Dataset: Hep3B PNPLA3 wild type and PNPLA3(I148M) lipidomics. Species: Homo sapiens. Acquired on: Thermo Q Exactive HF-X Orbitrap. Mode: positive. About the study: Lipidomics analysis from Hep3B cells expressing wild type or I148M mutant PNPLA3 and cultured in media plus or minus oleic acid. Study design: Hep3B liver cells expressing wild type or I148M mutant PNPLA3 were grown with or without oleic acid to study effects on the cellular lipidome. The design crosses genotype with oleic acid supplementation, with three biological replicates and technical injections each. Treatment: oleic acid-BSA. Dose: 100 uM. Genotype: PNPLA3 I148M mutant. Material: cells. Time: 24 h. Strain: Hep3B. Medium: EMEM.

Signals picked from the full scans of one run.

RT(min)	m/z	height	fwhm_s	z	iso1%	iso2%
21.94	1955.7892	1.4e7	4	1	146	109
21.94	603.5339	9.6e6	5	1	49	14
21.94	1042.9338	8.4e6	5	1	62	28
21.96	1929.7728	1.7e7	5	1	125	91
21.97	960.8953	8.0e8	6	1	67	24
21.97	1903.7575	9.9e6	4	1	150	104
21.98	965.8505	2.5e7	7	1	61	22
21.98	661.6123	1.1e7	8	1	40	-
22.01	1012.9253	5.2e7	7	1	75	-
22.01	1010.9102	2.2e7	11	1	70	-
22.04	701.6190	4.2e7	192	1	47	14
22.04	772.6961	2.3e7	4	1	59	18
22.04	984.8891	1.6e7	5	1	68	-
22.04	681.6504	1.4e7	192	1	50	-
22.06	934.8796	2.5e8	9	1	67	23
22.06	685.6241	1.9e7	193	1	50	-
22.06	939.8348	1.2e7	9	1	63	24
22.06	983.8753	8.9e6	192	-	-	-
22.09	1038.9407	9.6e6	8	1	74	-
22.10	908.8639	1.1e8	5	1	66	21
22.12	1000.9266	6.5e7	5	1	71	26
22.16	974.9113	7.1e7	8	1	68	25
22.27	369.3514	1.8e8	5	1	30	4
22.27	1375.2973	8.6e7	5	1	107	55
22.27	696.6652	4.0e7	5	1	51	12
22.27	948.8955	3.7e7	9	1	67	25
22.31	1014.9422	4.5e8	5	1	74	27
22.31	1019.8971	1.7e7	5	1	72	28
22.31	922.8788	1.0e7	5	1	74	22
22.33	1041.9558	1.4e7	6	1	68	29
22.34	1038.9408	8.4e6	12	-	-	-
22.36	1040.9552	8.4e6	12	-	-	-
22.39	774.7121	1.6e7	4	1	55	18
22.40	369.3514	7.8e7	4	1	29	4
22.40	1323.2655	2.6e7	4	1	90	48
22.43	988.9266	4.1e8	11	1	70	26
22.43	993.8819	1.8e7	11	1	73	25
22.43	689.6436	8.9e6	6	1	46	10
22.48	962.9108	3.3e8	6	1	70	25
22.48	967.8665	1.8e7	5	1	67	25
